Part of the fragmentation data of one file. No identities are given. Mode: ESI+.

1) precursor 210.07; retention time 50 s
68.996:3 121.027:59 141.069:11 142.077:100 153.069:13 154.077:7 169.064:3 181.063:25 182.071:6 210.066:89

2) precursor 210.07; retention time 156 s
68.997:2 121.027:58 141.069:11 142.077:100 143.080:4 153.069:12 154.076:8 165.068:3 169.064:3 177.069:3 181.063:34 182.071:14 183.079:3 194.071:7 196.051:4 198.944:4 210.066:81

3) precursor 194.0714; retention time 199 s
62.997:5 67.099:4 94.048:4 94.983:4 94.985:4 96.974:4 99.099:5 107.977:4 120.050:4 120.053:4 127.863:5 132.980:4 133.998:5 157.113:5 165.069:84 166.076:100 169.933:5 185.883:4

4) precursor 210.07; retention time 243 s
68.996:3 121.027:58 141.069:12 142.077:100 153.069:12 154.077:6 169.064:3 181.064:25 182.071:6 210.066:88

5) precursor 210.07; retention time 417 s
68.996:3 121.027:59 141.069:11 142.076:100 143.080:4 153.069:13 154.076:6 169.063:3 181.063:25 182.071:6 198.949:2

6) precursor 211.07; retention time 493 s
68.996:2 121.027:57 141.069:12 142.076:100 153.069:13 154.077:6 169.063:3 181.063:23 182.071:6

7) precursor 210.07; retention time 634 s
68.996:2 121.027:57 141.069:11 142.076:100 153.069:12 154.076:6 169.063:3 181.063:24 182.071:6

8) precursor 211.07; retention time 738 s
68.996:2 121.027:58 141.069:11 142.076:100 153.069:12 154.076:6 169.063:3 181.063:24 182.071:6

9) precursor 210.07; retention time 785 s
55.960:6 61.023:6 61.081:6 61.944:6 91.908:6 95.941:8 106.900:8 118.114:6 121.027:59 131.916:7 141.069:9 142.076:100 153.068:10 156.992:6 157.835:6 181.063:22 192.930:7 198.964:14 202.984:6 210.066:81

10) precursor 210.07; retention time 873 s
68.996:3 121.027:58 141.069:11 142.076:100 153.069:12 154.076:7 169.063:3 181.063:25 182.071:6

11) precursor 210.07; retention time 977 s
68.996:2 121.027:58 122.031:4 141.069:12 142.077:100 143.080:14 153.069:12 154.076:7 165.069:2 169.064:3 177.069:2 181.063:33 182.071:11 183.079:3 194.071:5 196.051:5 198.970:3 210.066:78

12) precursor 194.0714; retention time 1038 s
65.072:5 66.887:4 70.049:4 70.889:4 75.953:5 85.039:4 90.083:5 92.983:4 95.048:4 118.899:5 131.148:5 136.168:4 139.919:5 158.158:4 165.069:77 166.076:100

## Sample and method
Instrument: LTQ Orbitrap
Extract: 75% methanol with 0.1% formic acid
Material: polyphenol standard compound
Run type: standard
Dataset: MSn study of polyphenol standards
